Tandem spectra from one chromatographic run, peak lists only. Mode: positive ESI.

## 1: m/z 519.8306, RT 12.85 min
#	MZ	RelativeIntensity
1	89.059	335
2	121.065	228
3	133.086	1000
4	165.091	224
5	190.900	197
6	277.220	201
7	326.206	295
8	359.207	228
9	452.784	280
10	455.255	256
11	503.305	658
12	509.348	425
13	509.872	197
14	511.322	449
15	511.819	362
16	517.367	575
17	517.851	398
18	519.833	823

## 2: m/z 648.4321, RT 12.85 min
#	MZ	RelativeIntensity
1	165.088	134
2	166.092	134
3	173.098	96
4	209.119	150
5	211.134	118
6	233.191	233
7	265.177	128
8	277.218	431
9	309.192	192
10	530.478	102
11	535.310	115
12	581.356	233
13	582.940	93
14	583.369	102
15	640.917	93
16	645.367	99
17	645.476	102
18	648.433	1000

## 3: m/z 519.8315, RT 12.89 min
#	MZ	RelativeIntensity
1	89.059	860
2	111.071	308
3	121.069	357
4	133.090	469
5	210.115	308
6	221.150	280
7	254.151	413
8	265.165	280
9	282.690	427
10	292.161	336
11	452.795	336
12	455.255	301
13	508.834	560
14	511.321	357
15	516.354	343
16	517.361	1000
17	517.846	371
18	519.836	573

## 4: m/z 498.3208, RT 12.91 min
#	MZ	RelativeIntensity
1	89.059	69
2	133.084	81
3	165.087	38
4	177.115	33
5	188.101	32
6	233.192	52
7	254.139	48
8	277.215	46
9	326.717	42
10	430.761	53
11	451.221	32
12	486.825	55
13	487.327	33
14	487.819	36
15	489.309	46
16	494.322	40
17	495.320	1000
18	496.322	361

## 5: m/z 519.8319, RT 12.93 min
#	MZ	RelativeIntensity
1	80.054	286
2	89.061	504
3	121.065	444
4	133.086	1000
5	165.093	346
6	166.087	323
7	177.112	278
8	190.900	384
9	232.131	594
10	233.189	263
11	348.224	293
12	452.782	406
13	501.332	353
14	503.318	451
15	508.833	489
16	509.340	331
17	511.322	398
18	519.833	564

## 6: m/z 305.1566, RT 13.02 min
#	MZ	RelativeIntensity
1	184.887	26
2	188.032	24
3	264.156	13
4	264.176	16
5	286.180	26
6	303.095	28
7	303.145	105
8	305.157	1000

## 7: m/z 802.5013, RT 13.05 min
#	MZ	RelativeIntensity
1	171.066	39
2	199.093	20
3	232.091	24
4	233.182	28
5	233.207	16
6	331.174	24
7	375.197	23
8	391.204	27
9	551.297	30
10	625.401	15
11	669.415	37
12	670.422	34
13	729.408	15
14	798.550	109
15	798.642	26
16	799.551	39
17	800.753	16
18	802.502	1000

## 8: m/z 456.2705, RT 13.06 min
#	MZ	RelativeIntensity
1	89.058	87
2	96.926	71
3	119.078	82
4	149.128	79
5	158.940	79
6	166.088	124
7	184.888	98
8	188.102	87
9	210.108	106
10	254.145	101
11	276.157	98
12	277.212	116
13	285.812	103
14	370.244	82
15	389.213	101
16	419.291	90
17	453.309	106
18	456.269	1000

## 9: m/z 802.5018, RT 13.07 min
#	MZ	RelativeIntensity
1	171.064	20
2	201.075	16
3	215.091	18
4	232.092	19
5	271.153	17
6	277.219	22
7	375.201	25
8	391.190	31
9	435.221	18
10	551.309	19
11	567.304	26
12	581.353	18
13	669.409	30
14	689.358	17
15	730.407	17
16	798.550	83
17	799.533	50
18	802.499	1000

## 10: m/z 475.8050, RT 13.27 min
#	MZ	RelativeIntensity
1	89.061	1000
2	133.082	488
3	146.091	398
4	165.092	496
5	166.087	496
6	177.110	724
7	209.129	455
8	210.113	447
9	222.139	390
10	233.195	553
11	254.145	488
12	304.194	439
13	411.230	577
14	411.721	602
15	459.274	902
16	467.296	691
17	467.803	878
18	473.331	943

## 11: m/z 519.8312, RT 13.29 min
#	MZ	RelativeIntensity
1	89.057	328
2	133.086	1000
3	177.114	299
4	199.124	279
5	233.193	225
6	276.153	333
7	277.222	294
8	304.196	274
9	326.211	338
10	452.780	255
11	453.280	392
12	455.757	373
13	503.313	495
14	508.839	520
15	509.339	270
16	511.317	490
17	511.823	524
18	517.359	299

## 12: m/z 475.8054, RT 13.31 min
#	MZ	RelativeIntensity
1	87.045	348
2	89.061	1000
3	121.064	439
4	133.087	837
5	166.090	389
6	177.113	290
7	188.103	281
8	209.108	244
9	210.118	240
10	232.126	366
11	233.192	452
12	234.198	244
13	277.220	249
14	408.756	421
15	411.221	281
16	411.248	312
17	459.290	489
18	473.341	271

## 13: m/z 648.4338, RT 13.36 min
#	MZ	RelativeIntensity
1	149.097	73
2	165.089	65
3	174.999	55
4	222.177	75
5	233.189	272
6	247.086	67
7	277.221	93
8	308.808	53
9	321.245	59
10	345.981	55
11	361.253	65
12	502.391	55
13	581.375	91
14	582.365	83
15	631.378	96
16	643.483	63
17	646.443	85
18	648.437	1000

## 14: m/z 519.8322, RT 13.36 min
#	MZ	RelativeIntensity
1	89.058	442
2	133.087	1000
3	165.090	596
4	177.106	256
5	190.904	750
6	210.114	231
7	268.176	237
8	326.214	372
9	449.298	231
10	500.838	256
11	503.308	570
12	505.318	244
13	508.847	256
14	509.336	295
15	511.319	737
16	511.816	340
17	517.353	340
18	519.832	647

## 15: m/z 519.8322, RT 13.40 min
#	MZ	RelativeIntensity
1	89.060	748
2	133.086	496
3	133.110	468
4	177.110	856
5	188.103	367
6	221.149	460
7	233.189	388
8	243.117	345
9	254.144	417
10	452.777	942
11	455.258	424
12	455.756	655
13	503.300	381
14	508.840	662
15	509.334	388
16	511.311	626
17	517.367	1000
18	519.835	460

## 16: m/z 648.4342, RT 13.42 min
#	MZ	RelativeIntensity
1	89.058	180
2	133.087	123
3	166.092	80
4	205.113	87
5	221.135	152
6	226.940	80
7	227.806	80
8	233.189	275
9	265.160	87
10	277.216	275
11	581.361	126
12	582.370	206
13	584.828	82
14	604.416	118
15	630.091	93
16	633.427	77
17	646.395	98
18	648.432	1000

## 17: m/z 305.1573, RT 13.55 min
#	MZ	RelativeIntensity
1	138.904	26
2	212.242	44
3	236.143	15
4	237.979	19
5	302.974	16
6	303.140	161
7	305.156	1000

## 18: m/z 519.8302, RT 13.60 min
#	MZ	RelativeIntensity
1	89.060	802
2	131.068	444
3	133.088	434
4	190.901	481
5	232.128	707
6	277.213	444
7	304.193	424
8	349.171	415
9	452.771	462
10	455.259	670
11	455.768	519
12	503.317	1000
13	508.837	746
14	509.347	604
15	511.316	717
16	517.274	444
17	517.353	660
18	517.858	415

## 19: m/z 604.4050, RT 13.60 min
#	MZ	RelativeIntensity
1	89.059	193
2	121.066	97
3	133.082	74
4	140.068	64
5	165.093	138
6	219.120	94
7	221.131	83
8	233.195	117
9	277.217	255
10	303.254	80
11	315.169	71
12	397.229	67
13	437.228	76
14	491.288	76
15	537.341	303
16	559.374	76
17	602.336	92
18	604.405	1000

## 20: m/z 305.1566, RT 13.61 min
#	MZ	RelativeIntensity
1	80.946	12
2	82.948	15
3	138.907	12
4	163.015	16
5	233.187	13
6	303.138	102
7	305.156	1000

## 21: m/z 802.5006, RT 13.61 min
#	MZ	RelativeIntensity
1	155.067	17
2	173.042	17
3	199.093	27
4	227.127	16
5	243.118	42
6	259.115	17
7	271.156	21
8	287.140	42
9	331.172	21
10	359.201	18
11	375.201	17
12	463.247	29
13	479.251	29
14	669.416	57
15	671.422	18
16	798.545	52
17	799.551	53
18	802.499	1000

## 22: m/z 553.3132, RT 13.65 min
#	MZ	RelativeIntensity
1	82.945	25
2	160.038	34
3	177.106	26
4	184.887	32
5	190.905	29
6	216.919	27
7	219.055	30
8	233.102	24
9	307.012	27
10	387.176	24
11	406.258	33
12	433.248	24
13	456.745	39
14	522.312	26
15	550.636	142
16	551.314	424
17	551.629	77
18	553.318	1000

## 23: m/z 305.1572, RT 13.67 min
#	MZ	RelativeIntensity
1	91.053	21
2	107.969	22
3	138.905	24
4	145.104	37
5	148.986	20
6	172.013	18
7	212.236	19
8	303.114	36
9	303.146	126
10	305.159	1000

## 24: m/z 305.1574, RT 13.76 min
#	MZ	RelativeIntensity
1	113.059	21
2	236.176	11
3	250.092	13
4	258.837	16
5	302.794	16
6	303.143	104
7	303.177	36
8	305.156	1000

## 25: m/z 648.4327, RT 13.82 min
#	MZ	RelativeIntensity
1	115.073	117
2	117.088	139
3	133.085	269
4	147.079	94
5	165.093	91
6	175.137	86
7	186.125	194
8	233.191	245
9	247.821	108
10	277.216	166
11	321.239	108
12	447.295	115
13	535.306	96
14	581.367	487
15	582.360	127
16	635.387	101
17	646.370	110
18	648.432	1000

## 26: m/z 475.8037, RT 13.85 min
#	MZ	RelativeIntensity
1	89.060	570
2	121.064	257
3	133.085	1000
4	177.109	232
5	188.103	298
6	210.121	246
7	233.193	320
8	276.155	206
9	326.209	188
10	408.746	257
11	409.249	287
12	411.224	279
13	459.279	507
14	460.281	184
15	467.297	353
16	467.797	390
17	473.321	210
18	475.797	268

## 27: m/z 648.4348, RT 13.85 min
#	MZ	RelativeIntensity
1	87.045	76
2	117.091	90
3	147.081	129
4	177.116	111
5	186.121	70
6	199.062	84
7	233.191	160
8	244.164	90
9	277.216	84
10	298.877	78
11	397.311	78
12	426.786	76
13	466.812	72
14	581.366	602
15	582.371	150
16	631.397	86
17	645.383	72
18	648.435	1000

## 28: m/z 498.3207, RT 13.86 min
#	MZ	RelativeIntensity
1	87.045	28
2	89.062	59
3	133.084	48
4	177.110	30
5	232.131	27
6	254.148	33
7	277.226	31
8	361.236	34
9	431.264	61
10	487.827	28
11	489.304	86
12	489.803	31
13	490.302	39
14	493.310	33
15	495.321	1000
16	495.774	31
17	496.321	222
18	498.323	31

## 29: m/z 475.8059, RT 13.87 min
#	MZ	RelativeIntensity
1	87.047	469
2	89.060	740
3	133.087	593
4	178.115	253
5	210.117	346
6	221.142	346
7	232.132	364
8	277.220	617
9	278.214	327
10	311.130	278
11	407.210	290
12	411.229	1000
13	411.725	377
14	415.255	265
15	451.238	525
16	459.288	833
17	467.291	475
18	467.797	488

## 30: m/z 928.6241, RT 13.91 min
#	MZ	RelativeIntensity
1	89.059	102
2	133.089	247
3	177.114	83
4	191.112	83
5	259.203	70
6	265.155	70
7	277.213	152
8	713.442	75
9	757.480	671
10	758.474	245
11	759.478	144
12	761.515	64
13	779.360	72
14	801.504	100
15	801.538	82
16	803.499	64
17	911.586	79
18	928.618	1000

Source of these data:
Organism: Citrus sinensis
Mass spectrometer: maXis 4G
Study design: Leaf tissues from one branch of a Bridal Sachet sweet orange plant were sampled for a 3D leaf metabolite mapping experiment. Healthy and HLB (citrus greening)-infected plants were sampled.
Extract: ethanol (100%)
Material: leaf
Data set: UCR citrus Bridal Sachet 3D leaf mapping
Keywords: citrus, orange, HLB, greening, leaf
